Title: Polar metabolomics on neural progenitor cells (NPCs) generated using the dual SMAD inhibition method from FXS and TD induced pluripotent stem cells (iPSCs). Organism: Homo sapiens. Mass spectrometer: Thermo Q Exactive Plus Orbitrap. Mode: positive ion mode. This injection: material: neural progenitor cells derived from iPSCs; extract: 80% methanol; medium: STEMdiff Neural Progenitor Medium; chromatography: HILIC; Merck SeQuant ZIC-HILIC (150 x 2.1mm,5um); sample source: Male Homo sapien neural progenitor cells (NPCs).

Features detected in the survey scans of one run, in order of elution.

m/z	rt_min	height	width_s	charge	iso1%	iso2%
186.944	6.96	6.5e4	20	-	-	-
139.050	6.96	6.3e4	44	-	-	-
408.273	6.96	6.1e4	30	-	-	-
278.211	6.96	5.9e4	37	-	-	-
448.290	6.96	5.7e4	34	-	-	-
103.022	6.96	5.5e4	7	-	-	-
199.108	6.96	4.1e4	7	-	-	-
104.107	6.99	5.4e5	16	-	-	-
350.101	6.99	3.3e5	10	-	-	-
233.063	6.99	2.3e5	13	-	-	-
343.234	6.99	1.5e5	11	-	-	-
146.110	6.99	1.3e5	16	-	-	-
78.956	6.99	6.0e4	24	-	-	-
212.084	6.99	5.8e4	9	-	-	-
382.877	6.99	5.3e4	24	-	-	-
116.127	6.99	5.2e4	10	-	-	-
226.123	6.99	4.6e4	36	-	-	-
149.027	7.01	4.7e5	13	-	-	-
95.061	7.01	4.7e5	47	-	-	-
118.123	7.01	3.2e5	21	-	-	-
240.180	7.01	2.6e5	6	-	-	-
85.077	7.01	2.5e5	46	-	-	-
162.104	7.01	2.3e5	16	-	-	-
155.154	7.01	2.2e5	6	-	-	-
144.928	7.01	2.1e5	23	-	-	-
141.051	7.01	1.5e5	37	-	-	-
162.102	7.01	1.4e5	10	-	-	-
149.074	7.01	1.3e5	7	-	-	-
372.083	7.01	1.2e5	10	-	-	-
175.098	7.01	1.2e5	71	-	-	-
200.143	7.01	1.0e5	14	-	-	-
149.071	7.01	1.0e5	10	-	-	-
143.118	7.01	1.0e5	30	-	-	-
197.165	7.01	1.0e5	21	-	-	-
166.098	7.01	9.9e4	64	-	-	-
192.087	7.01	9.2e4	11	-	-	-
136.112	7.01	9.0e4	47	-	-	-
332.331	7.01	8.2e4	29	-	-	-
127.123	7.01	8.1e4	33	-	-	-
112.095	7.01	7.1e4	39	-	-	-
